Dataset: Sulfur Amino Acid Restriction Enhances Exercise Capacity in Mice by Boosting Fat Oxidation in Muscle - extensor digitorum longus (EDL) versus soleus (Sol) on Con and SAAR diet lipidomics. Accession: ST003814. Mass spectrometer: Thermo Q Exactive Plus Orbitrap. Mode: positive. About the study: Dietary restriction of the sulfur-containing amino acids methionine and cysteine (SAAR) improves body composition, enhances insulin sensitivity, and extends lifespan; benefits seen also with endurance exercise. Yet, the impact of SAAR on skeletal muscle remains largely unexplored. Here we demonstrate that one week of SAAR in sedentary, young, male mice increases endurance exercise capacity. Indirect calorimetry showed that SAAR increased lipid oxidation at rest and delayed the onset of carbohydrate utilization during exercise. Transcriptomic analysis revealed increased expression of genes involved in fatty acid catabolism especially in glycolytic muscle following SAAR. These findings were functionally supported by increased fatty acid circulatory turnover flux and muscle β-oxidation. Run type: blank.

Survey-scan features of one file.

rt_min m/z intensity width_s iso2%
11.50 436.341 5.2e6 11 4
11.50 279.158 4.8e6 10 -
11.50 803.541 4.5e6 9 16
11.50 464.372 3.6e6 13 5
11.50 798.586 2.4e6 9 14
11.50 492.403 1.9e6 11 5
11.50 429.239 6.0e5 11 -
11.50 261.148 3.5e5 10 -
11.52 508.456 6.8e5 10 -
11.52 450.357 5.9e5 11 -
11.52 522.378 2.4e5 13 -
11.59 371.315 1.1e6 10 -
11.62 379.237 5.0e5 10 -
11.73 312.325 1.1e6 10 -
11.73 464.430 3.7e5 11 -
11.90 338.340 1.2e8 11 3
11.90 360.322 2.2e7 11 2
11.90 675.675 1.7e7 9 11
11.90 697.657 3.6e6 9 12
11.90 321.314 3.4e6 10 2
11.90 875.212 1.4e6 10 13
11.90 383.398 9.8e5 11 -
11.90 437.445 6.4e5 11 -
11.93 750.599 5.4e5 11 17
11.93 303.304 4.1e5 11 -
11.93 376.297 3.6e5 11 -
11.93 873.216 2.9e5 10 -
11.95 423.213 4.2e5 173 -
12.07 460.362 3.9e5 11 -
12.07 798.690 2.5e5 78 -
12.11 585.240 1.2e6 10 -
12.23 637.623 3.3e6 11 9
12.23 724.727 9.3e5 10 12
12.23 738.744 2.6e5 11 -
12.33 657.592 1.7e7 11 11
12.33 679.574 2.2e6 11 11
12.33 756.696 1.9e6 11 -
12.33 730.680 1.7e6 11 12
12.33 674.618 4.5e5 11 12
12.33 739.645 4.4e5 11 17
12.33 753.660 3.4e5 10 -
12.35 744.696 5.4e6 11 13
12.35 702.645 1.6e6 13 10
12.35 758.712 1.6e6 11 14
12.35 715.644 1.4e6 11 9
12.35 639.580 8.1e5 11 14
12.35 802.702 2.5e5 11 -
12.38 366.372 9.5e5 10 -
12.50 419.314 7.0e5 31 -
12.50 479.481 3.0e5 10 -
12.59 663.639 8.7e5 14 -
12.69 647.421 4.6e5 13 13
12.71 683.607 4.8e6 14 -
12.71 770.712 1.4e6 14 -
12.71 705.588 5.5e5 14 -
12.71 782.712 4.7e5 14 -
12.71 728.665 4.3e5 14 -
12.71 741.660 4.2e5 13 -
12.73 522.596 4.2e5 11 -
12.73 666.600 2.6e5 61 -
12.81 671.608 5.8e5 11 10
12.88 340.356 2.7e6 10 2
12.88 362.338 2.8e5 10 -
12.97 649.401 5.5e5 10 10
12.97 471.104 4.9e5 10 -
12.97 696.475 4.0e5 10 -
12.97 472.113 3.2e5 10 55
12.97 473.102 3.1e5 9 -
13.00 366.372 2.4e6 10 3
13.00 388.354 3.0e5 10 -
13.12 752.759 6.3e6 10 14
13.12 766.774 2.1e6 10 14
13.12 738.743 1.6e6 10 13
13.12 723.707 1.3e6 10 11
13.12 764.759 1.1e6 13 -
13.12 710.711 6.3e5 10 12
13.12 782.770 6.0e5 16 15
13.12 647.642 4.1e5 10 -
13.12 747.706 3.9e5 11 -
13.12 689.643 2.6e5 7 -
13.14 665.654 2.6e7 11 11
13.14 613.270 4.3e6 10 4
13.14 761.722 6.4e5 14 15
13.14 618.226 5.0e5 10 -
13.21 816.717 6.0e5 20 -
13.23 685.623 1.1e8 11 13
13.23 772.727 2.1e7 15 14
13.23 707.604 1.3e7 13 12
13.23 784.727 9.8e6 11 -
13.23 730.680 7.4e6 14 12
13.23 786.742 7.3e6 13 14
13.23 758.711 6.0e6 15 13
13.23 667.611 5.2e6 11 11
13.23 702.647 4.1e6 13 11
13.23 767.675 2.2e6 13 15
13.23 781.691 1.6e6 14 16
13.23 830.732 8.8e5 17 16
13.23 384.325 8.4e5 15 -
13.23 716.664 6.1e5 15 16
13.23 386.340 5.3e5 11 -
13.23 723.579 4.3e5 11 -
13.23 858.764 2.9e5 15 28
13.26 632.527 1.1e6 11 -
13.26 844.748 6.1e5 17 19
13.26 795.706 3.8e5 13 19
13.28 531.407 1.8e7 11 6
13.28 743.675 4.2e6 20 11
13.28 553.389 3.2e6 14 6
13.28 618.511 2.8e6 13 7
13.28 630.511 6.2e5 14 -
13.28 604.496 5.4e5 13 -
13.28 817.720 3.2e5 20 -
13.30 576.464 4.3e5 13 -
13.33 421.284 2.1e6 10 4
13.33 420.276 7.7e5 10 -
13.35 609.591 3.5e5 13 -
13.37 679.448 5.0e5 11 17
13.52 447.346 1.9e6 13 5
13.52 564.428 6.5e5 10 -
13.52 647.422 4.2e5 11 -
13.54 534.451 3.1e5 11 -
13.56 550.628 2.1e6 10 8
13.56 649.401 3.6e5 10 -
13.68 699.639 7.1e5 13 -
13.75 800.757 2.7e5 11 -
13.83 963.905 5.2e6 13 22
13.90 384.325 1.2e6 16 -
13.92 983.874 3.5e7 13 24
13.92 665.597 3.5e5 108 -
13.94 368.388 3.1e5 10 -
13.99 693.686 1.0e6 13 11
14.06 696.648 2.9e5 14 -
14.09 713.654 5.6e6 11 13
14.09 800.758 1.4e6 11 14
14.09 735.636 6.2e5 11 11
14.09 812.759 4.1e5 11 -
14.09 771.707 3.1e5 13 -
14.11 814.775 4.7e5 11 16
14.13 641.302 1.3e7 10 4
14.13 646.257 1.2e6 10 -
14.23 536.165 8.9e5 10 25
14.25 665.582 7.0e5 11 13
14.30 746.285 4.7e5 11 -
14.47 691.597 2.8e5 14 -
14.56 682.290 6.3e5 9 -
14.59 660.307 9.1e5 9 -
14.59 677.334 3.0e5 9 -
14.85 679.375 4.5e5 11 -
14.94 463.331 4.1e6 10 5
14.94 610.183 3.3e6 9 33
14.94 462.323 1.0e6 10 -
14.99 625.575 9.0e5 11 9
15.04 669.334 2.7e7 11 4
15.04 674.288 2.2e6 11 4
15.04 751.411 4.5e5 10 -
15.08 537.535 7.1e6 11 7
15.08 624.639 1.9e6 11 9
15.08 559.516 9.6e5 11 -
15.08 638.655 7.8e5 11 11
15.08 636.639 4.0e5 11 -
15.08 610.623 2.5e5 11 -
15.13 774.316 7.3e6 11 5
15.13 796.298 1.3e6 11 5
15.13 791.342 1.2e6 11 6
15.42 621.628 5.1e5 11 9
15.42 713.531 3.1e5 26 -
15.46 684.202 3.5e6 10 41
15.46 679.449 2.6e5 11 -
15.51 708.575 4.7e5 31 -
15.54 874.309 6.2e5 11 -
15.56 658.624 1.5e6 11 10
15.56 641.597 1.4e6 13 12
15.56 728.701 1.1e6 11 14
15.56 742.717 3.9e5 13 -
15.56 558.508 3.1e5 13 -
15.61 523.472 3.3e5 11 -
15.68 532.439 4.7e6 10 5
15.68 515.412 3.1e6 10 5
15.68 537.394 7.4e5 9 -
15.68 707.404 6.5e5 10 -
15.68 602.517 3.7e5 10 -
15.68 614.517 2.8e5 9 -
15.68 560.470 2.6e5 11 -
15.70 745.506 1.8e6 13 11
15.70 327.077 4.7e5 9 -
15.70 808.562 3.2e5 13 -
15.70 822.578 3.0e5 13 -
15.73 663.453 6.6e7 13 11
15.73 750.557 3.5e7 14 14
15.73 764.572 1.6e7 14 14
15.73 680.479 1.1e7 13 11
15.73 736.541 5.9e6 13 13
15.73 759.521 3.7e6 14 11
15.73 762.556 3.6e6 13 -
15.73 780.567 3.1e6 14 16
15.73 708.509 2.3e6 13 13
15.73 685.434 2.0e6 11 13
15.73 773.536 1.4e6 16 13
15.73 723.510 1.2e6 11 14
15.73 752.538 7.0e5 13 17
